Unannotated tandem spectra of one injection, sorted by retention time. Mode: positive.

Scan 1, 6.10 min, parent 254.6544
m/z 79.062 0.31 / 81.078 0.33 / 91.059 0.62 / 93.076 0.53 / 95.091 0.67 / 97.974 0.29 / 105.075 0.41 / 107.090 0.87 / 109.107 0.53 / 119.091 0.51 / 121.105 0.35 / 130.052 0.50 / 133.105 0.34 / 135.121 0.36 / 137.060 0.40 / 143.060 0.52 / 144.067 0.37 / 147.120 0.33 / 150.067 0.39 / 164.085 0.34 / 170.082 0.65 / 171.091 0.37 / 175.033 0.42 / 177.090 0.70 / 178.097 0.44 / 184.099 0.51 / 193.041 0.29 / 199.069 0.36 / 203.063 0.34 / 207.058 0.35 / 207.126 0.31 / 216.131 0.40 / 217.079 0.36 / 225.137 1.00 / 235.103 0.32 / 239.099 0.38

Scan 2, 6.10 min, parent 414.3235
m/z 81.076 0.06 / 95.091 0.17 / 105.074 0.07 / 107.092 0.15 / 109.107 0.20 / 119.090 0.16 / 121.106 0.08 / 123.123 0.09 / 133.106 0.13 / 135.121 0.21 / 137.136 0.06 / 147.121 0.24 / 149.136 0.19 / 159.121 0.08 / 161.138 0.14 / 163.152 0.07 / 173.138 0.06 / 175.153 0.13 / 187.155 0.06 / 189.169 0.10 / 195.141 0.10 / 201.167 0.07 / 203.183 0.07 / 209.158 0.06 / 211.154 0.08 / 215.183 0.14 / 221.157 0.09 / 247.173 0.15 / 249.189 0.07 / 261.189 0.12 / 275.204 0.14 / 339.273 0.06 / 357.281 1.00 / 358.286 0.30 / 395.228 0.20 / 414.323 0.26

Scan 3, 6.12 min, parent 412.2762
m/z 81.076 0.07 / 93.076 0.06 / 95.091 0.12 / 105.074 0.06 / 107.090 0.08 / 109.105 0.08 / 119.091 0.08 / 121.107 0.12 / 123.123 0.07 / 133.105 0.09 / 135.121 0.19 / 145.105 0.06 / 147.122 0.15 / 149.138 0.14 / 159.121 0.07 / 161.137 0.15 / 163.151 0.08 / 173.138 0.07 / 175.153 0.13 / 177.132 0.05 / 189.168 0.06 / 195.143 0.10 / 201.167 0.10 / 207.141 0.06 / 211.152 0.05 / 215.184 0.11 / 221.158 0.09 / 243.215 0.07 / 247.172 0.16 / 261.187 0.10 / 275.204 0.09 / 321.261 0.06 / 339.270 0.06 / 357.281 1.00 / 358.283 0.26 / 395.230 0.16

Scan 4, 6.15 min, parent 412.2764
m/z 81.076 0.06 / 95.092 0.10 / 105.075 0.08 / 107.091 0.06 / 109.106 0.12 / 119.090 0.10 / 121.106 0.11 / 133.105 0.11 / 135.122 0.16 / 145.106 0.06 / 147.123 0.17 / 149.137 0.12 / 159.123 0.11 / 161.137 0.15 / 163.153 0.09 / 167.111 0.07 / 175.153 0.11 / 189.167 0.05 / 193.126 0.06 / 195.141 0.07 / 201.169 0.07 / 213.165 0.06 / 215.183 0.10 / 221.158 0.09 / 229.197 0.05 / 243.216 0.10 / 247.173 0.12 / 261.187 0.07 / 263.204 0.06 / 275.205 0.09 / 321.260 0.05 / 339.270 0.06 / 357.281 1.00 / 358.285 0.23 / 359.287 0.05 / 395.228 0.13

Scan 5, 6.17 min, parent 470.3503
m/z 81.077 0.03 / 83.091 0.03 / 85.034 0.42 / 86.038 0.03 / 93.076 0.03 / 95.090 0.06 / 105.076 0.03 / 107.091 0.06 / 109.107 0.04 / 119.091 0.03 / 121.106 0.15 / 122.109 0.03 / 133.106 0.07 / 135.122 0.14 / 137.101 0.03 / 144.107 0.12 / 145.108 0.03 / 147.122 0.06 / 148.126 0.03 / 149.137 0.08 / 159.122 0.04 / 161.137 0.05 / 165.095 0.03 / 165.131 0.03 / 175.154 0.03 / 195.144 0.03 / 241.198 0.05 / 249.225 0.04 / 259.210 0.05 / 277.220 0.33 / 278.223 0.08 / 361.241 0.07 / 379.251 0.10 / 431.247 0.03 / 449.257 0.03 / 470.351 1.00

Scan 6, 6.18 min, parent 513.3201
m/z 105.077 0.01 / 107.090 0.01 / 119.094 0.01 / 124.045 0.04 / 147.122 0.01 / 151.080 0.01 / 161.135 0.01 / 162.117 0.01 / 163.149 0.01 / 165.095 0.01 / 184.077 0.02 / 201.170 0.01 / 215.186 0.01 / 329.173 0.03 / 330.176 0.01 / 355.265 0.01 / 357.277 0.02 / 371.223 0.02 / 399.256 0.01 / 411.254 0.01 / 413.235 0.02 / 415.285 0.01 / 431.249 0.04 / 447.250 0.02 / 449.260 0.07 / 450.262 0.01 / 465.253 0.01 / 467.275 0.03 / 477.329 0.01 / 493.294 0.01 / 493.332 0.01 / 494.287 0.01 / 495.309 0.01 / 510.298 0.01 / 511.304 0.45 / 513.321 1.00

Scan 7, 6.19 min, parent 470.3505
m/z 81.075 0.06 / 85.034 0.50 / 95.092 0.08 / 97.105 0.05 / 107.090 0.08 / 109.107 0.08 / 119.089 0.05 / 121.106 0.16 / 122.109 0.03 / 123.123 0.04 / 133.105 0.04 / 135.122 0.15 / 144.107 0.18 / 145.108 0.06 / 147.122 0.08 / 149.137 0.08 / 151.116 0.04 / 159.124 0.04 / 161.138 0.05 / 165.094 0.07 / 165.131 0.05 / 175.153 0.04 / 241.197 0.04 / 249.225 0.04 / 259.208 0.05 / 277.220 0.39 / 278.222 0.09 / 361.238 0.09 / 362.247 0.03 / 379.251 0.09 / 380.254 0.04 / 431.250 0.05 / 447.245 0.04 / 449.260 0.05 / 468.280 0.03 / 470.351 1.00

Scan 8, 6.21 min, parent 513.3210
m/z 107.091 0.01 / 109.107 0.01 / 121.108 0.01 / 124.045 0.04 / 133.106 0.01 / 151.083 0.01 / 159.122 0.02 / 162.113 0.01 / 189.169 0.01 / 243.102 0.03 / 275.201 0.01 / 282.033 0.01 / 329.173 0.01 / 343.192 0.01 / 355.265 0.02 / 357.284 0.02 / 369.189 0.01 / 369.281 0.01 / 411.252 0.01 / 413.237 0.03 / 415.283 0.03 / 427.246 0.01 / 431.254 0.03 / 449.261 0.07 / 460.216 0.01 / 467.270 0.04 / 476.310 0.01 / 492.280 0.01 / 493.293 0.02 / 493.324 0.01 / 495.313 0.02 / 496.312 0.01 / 510.292 0.04 / 511.202 0.01 / 511.305 0.56 / 513.321 1.00

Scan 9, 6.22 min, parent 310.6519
m/z 81.076 0.07 / 95.091 0.05 / 105.076 0.10 / 107.093 0.05 / 109.105 0.07 / 119.094 0.05 / 123.052 0.06 / 131.090 0.08 / 133.103 0.06 / 143.095 0.05 / 145.105 0.16 / 147.123 0.10 / 157.106 0.07 / 159.124 0.12 / 161.135 0.07 / 171.120 0.06 / 183.119 0.06 / 185.136 0.06 / 186.025 0.18 / 190.100 0.05 / 199.151 0.07 / 202.023 0.14 / 204.037 0.21 / 220.034 0.24 / 222.047 0.17 / 227.186 0.09 / 230.017 0.28 / 238.044 0.42 / 239.185 0.08 / 240.057 0.30 / 248.027 0.78 / 254.204 0.07 / 266.038 1.00 / 267.039 0.09 / 284.046 0.09 / 293.218 0.13

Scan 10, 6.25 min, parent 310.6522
m/z 93.075 0.07 / 105.076 0.07 / 107.091 0.06 / 119.090 0.04 / 123.049 0.08 / 131.091 0.08 / 133.107 0.11 / 135.121 0.04 / 145.106 0.09 / 147.121 0.09 / 157.108 0.05 / 159.122 0.07 / 173.135 0.07 / 184.013 0.11 / 185.135 0.06 / 186.028 0.14 / 187.155 0.04 / 199.152 0.08 / 202.022 0.18 / 204.037 0.11 / 211.154 0.04 / 213.169 0.05 / 220.032 0.34 / 222.047 0.19 / 227.181 0.08 / 230.016 0.19 / 238.042 0.37 / 239.044 0.04 / 240.057 0.25 / 245.158 0.06 / 247.172 0.04 / 248.026 0.53 / 249.031 0.05 / 266.037 1.00 / 267.040 0.10 / 284.047 0.09

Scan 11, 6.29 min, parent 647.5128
m/z 95.092 0.07 / 107.089 0.04 / 109.107 0.07 / 119.090 0.03 / 123.124 0.06 / 133.107 0.04 / 135.121 0.04 / 147.120 0.04 / 149.136 0.07 / 151.116 0.04 / 151.149 0.04 / 159.122 0.03 / 161.137 0.06 / 163.153 0.09 / 173.132 0.04 / 179.146 0.07 / 195.962 0.04 / 209.156 0.07 / 219.180 0.03 / 243.212 0.06 / 244.218 0.03 / 261.225 0.29 / 262.226 0.05 / 279.236 1.00 / 280.239 0.31 / 297.246 0.31 / 298.247 0.04 / 299.255 0.03 / 315.257 0.06 / 331.142 0.03 / 357.285 0.04 / 359.665 0.04 / 556.370 0.04 / 644.364 0.03 / 645.356 0.03 / 645.433 0.04

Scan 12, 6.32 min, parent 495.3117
m/z 95.091 0.02 / 104.113 0.02 / 109.106 0.03 / 125.007 0.01 / 131.075 0.04 / 135.122 0.02 / 137.066 0.01 / 148.009 0.02 / 149.065 0.01 / 165.096 0.09 / 166.096 0.02 / 173.137 0.01 / 174.094 0.01 / 184.078 0.12 / 191.107 0.02 / 201.104 0.02 / 205.125 0.02 / 209.121 0.01 / 213.165 0.01 / 230.126 0.02 / 231.138 0.02 / 259.140 0.02 / 315.153 0.01 / 327.198 0.06 / 333.245 0.06 / 355.193 0.02 / 431.249 0.02 / 449.265 0.01 / 457.322 0.01 / 461.291 0.07 / 461.799 0.06 / 462.293 0.01 / 467.275 0.02 / 477.307 0.02 / 493.307 0.04 / 495.309 1.00

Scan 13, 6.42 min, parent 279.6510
m/z 81.077 0.07 / 86.103 0.21 / 93.075 0.03 / 95.091 0.07 / 98.989 0.03 / 104.112 0.46 / 105.075 0.04 / 105.117 0.04 / 109.107 0.04 / 112.996 0.20 / 118.926 0.05 / 125.005 0.21 / 131.007 0.18 / 136.936 0.17 / 139.036 0.09 / 149.018 0.11 / 154.946 0.22 / 162.953 0.15 / 163.020 0.07 / 166.067 0.05 / 167.046 0.04 / 172.957 0.12 / 180.962 0.26 / 184.078 1.00 / 185.080 0.04 / 190.969 0.08 / 192.961 0.04 / 198.972 0.18 / 210.970 0.10 / 216.982 0.22 / 217.990 0.03 / 225.134 0.05 / 228.981 0.14 / 240.104 0.05 / 246.993 0.05 / 258.044 0.04

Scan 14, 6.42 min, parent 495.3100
m/z 95.091 0.01 / 147.119 0.01 / 161.137 0.01 / 165.096 0.02 / 166.100 0.01 / 179.074 0.01 / 184.078 0.02 / 191.109 0.01 / 205.125 0.01 / 240.102 0.01 / 280.153 0.01 / 327.195 0.07 / 328.203 0.01 / 341.181 0.01 / 342.184 0.01 / 355.189 0.04 / 356.192 0.01 / 367.217 0.01 / 393.242 0.01 / 395.224 0.01 / 411.253 0.10 / 412.256 0.02 / 413.260 0.01 / 461.290 0.01 / 477.299 0.02 / 478.306 0.01 / 495.310 1.00

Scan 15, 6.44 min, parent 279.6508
m/z 79.060 0.05 / 81.076 0.11 / 86.103 0.21 / 95.092 0.12 / 98.992 0.06 / 104.113 0.62 / 107.090 0.06 / 112.996 0.25 / 118.928 0.12 / 119.090 0.06 / 121.107 0.05 / 125.004 0.21 / 131.006 0.23 / 136.936 0.30 / 139.034 0.09 / 149.016 0.13 / 154.946 0.24 / 162.950 0.15 / 163.020 0.08 / 163.079 0.06 / 166.066 0.08 / 172.955 0.24 / 180.962 0.28 / 184.078 1.00 / 185.083 0.08 / 190.968 0.14 / 192.959 0.09 / 198.972 0.15 / 210.971 0.14 / 216.983 0.22 / 217.989 0.06 / 228.982 0.14 / 234.989 0.05 / 240.103 0.08 / 244.030 0.05 / 258.044 0.06

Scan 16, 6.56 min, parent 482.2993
m/z 103.080 0.03 / 107.094 0.03 / 109.108 0.06 / 130.053 0.04 / 131.075 0.06 / 135.120 0.07 / 145.101 0.04 / 149.100 0.05 / 159.125 0.03 / 161.138 0.04 / 165.096 0.07 / 184.078 0.09 / 194.112 0.04 / 201.098 0.08 / 259.141 0.04 / 308.298 0.41 / 309.301 0.08 / 369.195 0.03 / 446.285 0.26 / 446.793 0.11 / 447.296 0.05 / 465.285 0.04 / 479.283 0.07 / 480.273 0.07 / 480.347 0.04 / 482.298 1.00

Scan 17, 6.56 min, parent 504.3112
m/z 81.077 0.03 / 93.076 0.04 / 104.113 0.04 / 131.075 0.11 / 133.107 0.07 / 159.116 0.03 / 165.091 0.03 / 175.150 0.05 / 181.086 0.05 / 184.080 0.10 / 187.153 0.03 / 195.003 0.04 / 201.098 0.11 / 223.131 0.04 / 230.124 0.03 / 259.135 0.05 / 468.303 0.35 / 468.802 0.19 / 469.303 0.07 / 501.356 0.26 / 502.359 0.16 / 504.312 1.00

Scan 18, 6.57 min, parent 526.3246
m/z 95.091 0.04 / 103.081 0.04 / 119.092 0.02 / 126.029 0.03 / 131.075 0.10 / 133.106 0.03 / 135.121 0.02 / 165.098 0.11 / 184.075 0.02 / 194.113 0.03 / 201.103 0.04 / 230.121 0.03 / 269.170 0.03 / 490.313 0.29 / 490.814 0.16 / 491.314 0.06 / 524.298 0.02 / 526.323 1.00

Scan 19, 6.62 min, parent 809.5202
m/z 131.075 0.01 / 351.255 0.01 / 483.309 0.01 / 737.504 0.03 / 738.512 0.01 / 809.524 1.00

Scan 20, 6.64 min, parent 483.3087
m/z 173.139 0.02 / 184.076 0.05 / 185.132 0.02 / 215.181 0.02 / 308.294 0.05 / 309.305 0.03 / 333.242 0.05 / 446.287 0.04 / 481.288 0.16 / 481.322 0.11 / 483.309 1.00

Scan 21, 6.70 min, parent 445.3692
m/z 85.035 0.10 / 91.062 0.04 / 95.093 0.07 / 105.078 0.04 / 107.093 0.04 / 109.107 0.06 / 121.105 0.06 / 123.123 0.05 / 131.089 0.05 / 133.106 0.05 / 137.100 0.05 / 145.106 0.08 / 147.121 0.05 / 149.102 0.08 / 151.081 0.06 / 153.092 0.03 / 157.106 0.04 / 159.122 0.07 / 161.136 0.07 / 165.096 1.00 / 166.101 0.10 / 171.124 0.03 / 175.116 0.04 / 185.137 0.04 / 189.133 0.09 / 199.152 0.04 / 213.168 0.04 / 215.180 0.03 / 241.201 0.05 / 255.216 0.03 / 317.249 0.04 / 369.198 0.03 / 425.345 0.19 / 426.357 0.04 / 442.358 0.04 / 443.362 0.04

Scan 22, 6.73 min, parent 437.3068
m/z 93.075 0.06 / 95.091 0.09 / 109.104 0.07 / 119.090 0.06 / 123.119 0.06 / 133.111 0.08 / 135.121 0.06 / 143.090 0.06 / 145.105 0.07 / 147.122 0.09 / 149.102 0.11 / 149.139 0.07 / 155.015 0.11 / 159.121 0.09 / 161.103 0.05 / 165.096 0.35 / 199.150 0.08 / 203.110 0.07 / 243.141 0.09 / 266.236 0.07 / 266.287 1.00 / 267.288 0.19 / 284.298 0.23 / 285.306 0.06 / 364.266 0.07 / 420.299 0.10

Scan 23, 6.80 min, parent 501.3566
m/z 86.102 0.01 / 104.112 0.01 / 131.074 0.01 / 151.080 0.01 / 184.077 0.01 / 187.041 0.01 / 281.145 0.01 / 337.275 0.01 / 371.215 0.01 / 413.204 0.01 / 443.253 0.01 / 445.269 0.01 / 483.344 0.01 / 498.362 0.02 / 499.376 0.12 / 501.357 1.00

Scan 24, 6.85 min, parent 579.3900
m/z 109.107 0.08 / 121.106 0.05 / 123.122 0.06 / 133.106 0.06 / 135.122 0.11 / 137.137 0.05 / 141.023 0.51 / 147.121 0.12 / 149.137 0.09 / 159.033 0.10 / 159.122 0.05 / 161.137 0.09 / 175.153 0.08 / 179.184 0.08 / 187.153 0.12 / 189.168 0.07 / 201.168 0.07 / 203.183 0.09 / 205.163 0.06 / 205.199 0.06 / 215.183 0.08 / 241.199 0.21 / 242.202 0.06 / 255.214 0.18 / 257.230 0.08 / 259.208 0.12 / 273.224 0.06 / 283.246 0.07 / 315.308 0.06 / 367.339 1.00 / 368.342 0.33 / 369.350 0.06 / 385.349 0.55 / 386.353 0.18 / 577.359 0.10 / 577.859 0.07

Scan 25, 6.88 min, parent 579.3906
m/z 95.091 0.05 / 109.107 0.08 / 121.106 0.07 / 123.122 0.07 / 135.122 0.12 / 137.137 0.06 / 141.023 0.53 / 147.121 0.13 / 149.137 0.10 / 159.034 0.09 / 161.138 0.11 / 163.153 0.06 / 175.153 0.08 / 179.184 0.07 / 187.152 0.14 / 189.168 0.07 / 201.168 0.10 / 203.185 0.09 / 205.162 0.06 / 205.199 0.07 / 215.183 0.07 / 229.199 0.06 / 241.199 0.23 / 255.215 0.19 / 256.218 0.05 / 257.229 0.09 / 259.210 0.15 / 259.245 0.05 / 273.225 0.09 / 283.245 0.07 / 367.339 1.00 / 368.342 0.34 / 369.351 0.07 / 385.349 0.56 / 386.352 0.18 / 577.361 0.10

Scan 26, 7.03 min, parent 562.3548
m/z 103.081 0.03 / 107.091 0.02 / 109.105 0.03 / 117.096 0.02 / 131.075 0.11 / 132.078 0.02 / 133.108 0.03 / 135.121 0.03 / 137.101 0.02 / 147.121 0.02 / 149.140 0.02 / 159.121 0.02 / 161.136 0.03 / 173.138 0.02 / 189.121 0.03 / 201.101 0.02 / 213.164 0.02 / 230.122 0.03 / 255.211 0.02 / 259.205 0.04 / 335.193 0.03 / 367.339 0.06 / 368.344 0.03 / 369.353 0.03 / 385.351 0.07 / 386.350 0.02 / 491.303 0.02 / 515.312 0.02 / 526.344 0.24 / 526.849 0.14 / 527.341 0.02 / 543.327 0.02 / 559.321 0.04 / 559.371 0.02 / 560.326 0.02 / 562.352 1.00

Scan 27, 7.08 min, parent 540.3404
m/z 103.044 0.01 / 117.096 0.05 / 131.076 0.05 / 133.106 0.02 / 175.137 0.03 / 203.075 0.02 / 242.286 0.01 / 361.188 0.02 / 477.268 0.02 / 498.488 0.01 / 504.332 0.06 / 504.832 0.04 / 505.331 0.02 / 511.340 0.05 / 511.843 0.02 / 540.341 1.00

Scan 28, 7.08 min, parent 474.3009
m/z 81.075 0.05 / 107.093 0.04 / 109.107 0.05 / 121.105 0.06 / 123.125 0.06 / 133.109 0.06 / 135.083 0.04 / 135.122 0.05 / 137.102 0.04 / 139.031 0.09 / 139.082 0.04 / 149.103 0.05 / 149.137 0.07 / 153.133 0.05 / 165.097 0.52 / 166.100 0.05 / 177.096 0.05 / 181.086 0.05 / 185.135 0.05 / 189.097 0.06 / 191.108 0.04 / 194.113 0.04 / 202.015 0.06 / 203.114 0.10 / 205.126 0.05 / 230.125 0.06 / 231.138 0.06 / 259.141 0.06 / 353.207 0.04 / 404.237 0.04 / 438.292 0.33 / 438.796 0.22 / 439.295 0.08 / 439.791 0.04 / 472.318 0.04 / 474.301 1.00

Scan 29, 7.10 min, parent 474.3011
m/z 107.091 0.05 / 109.107 0.05 / 121.105 0.04 / 123.121 0.04 / 131.076 0.05 / 135.121 0.06 / 147.123 0.05 / 149.141 0.04 / 151.081 0.07 / 153.132 0.05 / 159.120 0.07 / 161.103 0.04 / 161.139 0.05 / 165.096 0.35 / 166.099 0.05 / 181.086 0.04 / 187.151 0.05 / 189.091 0.04 / 191.113 0.05 / 201.102 0.04 / 203.111 0.09 / 203.185 0.05 / 205.127 0.10 / 223.135 0.03 / 230.121 0.04 / 231.143 0.09 / 246.032 0.03 / 353.214 0.04 / 355.217 0.04 / 438.290 0.32 / 438.796 0.17 / 439.294 0.07 / 471.351 0.05 / 474.301 1.00

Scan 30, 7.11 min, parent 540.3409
m/z 117.097 0.02 / 165.095 0.02 / 184.078 0.02 / 193.090 0.01 / 203.075 0.01 / 242.287 0.02 / 279.085 0.02 / 361.187 0.02 / 504.338 0.05 / 504.839 0.02 / 507.503 0.01 / 537.335 0.02 / 540.340 1.00

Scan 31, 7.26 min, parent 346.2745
m/z 151.081 0.21 / 241.129 0.05 / 273.173 0.05 / 346.273 1.00

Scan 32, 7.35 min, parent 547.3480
m/z 86.100 0.01 / 87.048 0.01 / 99.086 0.01 / 104.112 0.02 / 117.098 0.03 / 146.985 0.01 / 175.135 0.03 / 184.078 0.13 / 236.075 0.03 / 313.206 0.02 / 317.168 0.01 / 341.305 0.02 / 375.201 0.01 / 487.279 0.06 / 488.281 0.03 / 489.287 0.01 / 491.284 0.03 / 505.318 0.02 / 511.335 0.03 / 511.839 0.02 / 518.348 0.03 / 519.342 0.04 / 523.336 0.03 / 532.367 0.01 / 544.322 0.01 / 545.355 0.02 / 547.348 1.00

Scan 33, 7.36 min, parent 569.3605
m/z 117.097 0.01 / 131.074 0.02 / 142.943 0.03 / 165.097 0.03 / 175.137 0.02 / 313.203 0.02 / 361.191 0.02 / 389.257 0.02 / 419.228 0.02 / 513.299 0.02 / 533.355 0.02 / 533.851 0.03 / 535.301 0.02 / 540.352 0.03 / 541.350 0.01 / 567.426 0.01 / 569.361 1.00

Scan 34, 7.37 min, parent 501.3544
m/z 131.075 0.02 / 133.108 0.01 / 307.161 0.01 / 337.272 0.01 / 413.313 0.01 / 461.266 0.01 / 467.313 0.05 / 467.814 0.03 / 468.313 0.01 / 498.333 0.04 / 499.337 0.14 / 501.358 1.00

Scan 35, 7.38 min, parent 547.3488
m/z 86.101 0.02 / 104.113 0.08 / 164.997 0.02 / 175.143 0.02 / 184.077 0.28 / 185.080 0.03 / 236.076 0.04 / 293.275 0.03 / 331.213 0.03 / 341.309 0.04 / 487.282 0.13 / 488.286 0.03 / 489.278 0.02 / 505.331 0.04 / 506.344 0.03 / 511.345 0.03 / 518.850 0.04 / 519.330 0.03 / 532.377 0.03 / 545.351 0.05 / 547.349 1.00

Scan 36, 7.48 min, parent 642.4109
m/z 103.044 0.01 / 103.081 0.02 / 117.096 0.05 / 131.075 0.02 / 133.092 0.01 / 165.096 0.24 / 166.100 0.05 / 175.136 0.04 / 186.128 0.02 / 199.025 0.03 / 217.035 0.01 / 233.180 0.02 / 313.204 0.01 / 341.131 0.02 / 429.376 0.02 / 430.373 0.01 / 465.368 0.03 / 469.368 0.38 / 470.372 0.11 / 487.328 0.01 / 606.404 0.01 / 606.902 0.03 / 613.917 0.02 / 627.380 0.01 / 642.409 1.00

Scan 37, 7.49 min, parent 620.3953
m/z 103.046 0.02 / 107.094 0.01 / 115.082 0.02 / 117.098 0.04 / 131.075 0.02 / 147.118 0.01 / 165.095 0.02 / 175.139 0.04 / 233.181 0.01 / 313.199 0.01 / 405.210 0.01 / 463.253 0.01 / 477.991 0.01 / 521.290 0.01 / 540.011 0.01 / 579.340 0.01 / 584.386 0.04 / 584.887 0.03 / 591.389 0.02 / 591.894 0.02 / 617.340 0.01 / 617.407 0.01 / 618.399 0.01 / 620.396 1.00

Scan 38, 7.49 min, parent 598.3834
m/z 87.051 0.02 / 103.080 0.02 / 117.096 0.04 / 121.108 0.01 / 131.074 0.03 / 175.139 0.02 / 233.179 0.01 / 403.361 0.03 / 419.227 0.01 / 430.286 0.01 / 457.327 0.02 / 535.314 0.01 / 562.372 0.05 / 562.873 0.02 / 563.375 0.02 / 569.384 0.03 / 569.882 0.02 / 598.382 1.00

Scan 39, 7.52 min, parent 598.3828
m/z 103.042 0.01 / 117.096 0.03 / 118.097 0.01 / 131.078 0.01 / 157.107 0.01 / 163.159 0.01 / 175.137 0.02 / 215.146 0.01 / 233.181 0.01 / 255.160 0.01 / 303.148 0.01 / 313.158 0.01 / 361.183 0.01 / 371.248 0.01 / 389.239 0.01 / 403.362 0.01 / 419.227 0.02 / 457.335 0.01 / 477.276 0.01 / 478.271 0.01 / 487.324 0.01 / 545.374 0.01 / 562.363 0.02 / 562.874 0.02 / 563.374 0.01 / 569.380 0.02 / 569.880 0.01 / 570.384 0.01 / 593.352 0.01 / 595.292 0.01 / 595.362 0.01 / 596.300 0.01 / 598.382 1.00

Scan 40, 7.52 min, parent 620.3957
m/z 99.085 0.01 / 103.045 0.02 / 117.096 0.04 / 131.075 0.02 / 133.092 0.02 / 141.025 0.01 / 157.108 0.01 / 157.123 0.01 / 165.096 0.20 / 166.100 0.02 / 175.136 0.02 / 191.093 0.01 / 233.172 0.01 / 255.164 0.01 / 313.199 0.01 / 347.171 0.02 / 405.215 0.02 / 429.374 0.01 / 463.259 0.01 / 521.291 0.02 / 540.008 0.03 / 579.330 0.02 / 584.382 0.02 / 584.866 0.01 / 584.910 0.01 / 585.390 0.01 / 591.386 0.01 / 591.902 0.02 / 592.389 0.01 / 617.318 0.01 / 617.349 0.01 / 617.395 0.02 / 620.396 1.00

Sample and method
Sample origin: Mus musculus
Instrument: impact
Study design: Fecal metabolomics of mice infected with Trypanosoma cruzi (Chagas disease model) compared with uninfected mice. Feces were collected repeatedly from before infection up to 90 days post-infection.
Method: LC-MS C18 positive ESI, maXis Impact
Time: day 0 post-infection
Health: Chagas disease (infected)
Material: feces
Latitude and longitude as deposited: 32.84 N, 117.26 W
Extract: 50% methanol
Treatment: Trypanosoma cruzi infection (CL+Luc)
Infection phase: pre
Keywords: Chagas, fecal, Trypanosoma cruzi
Accession: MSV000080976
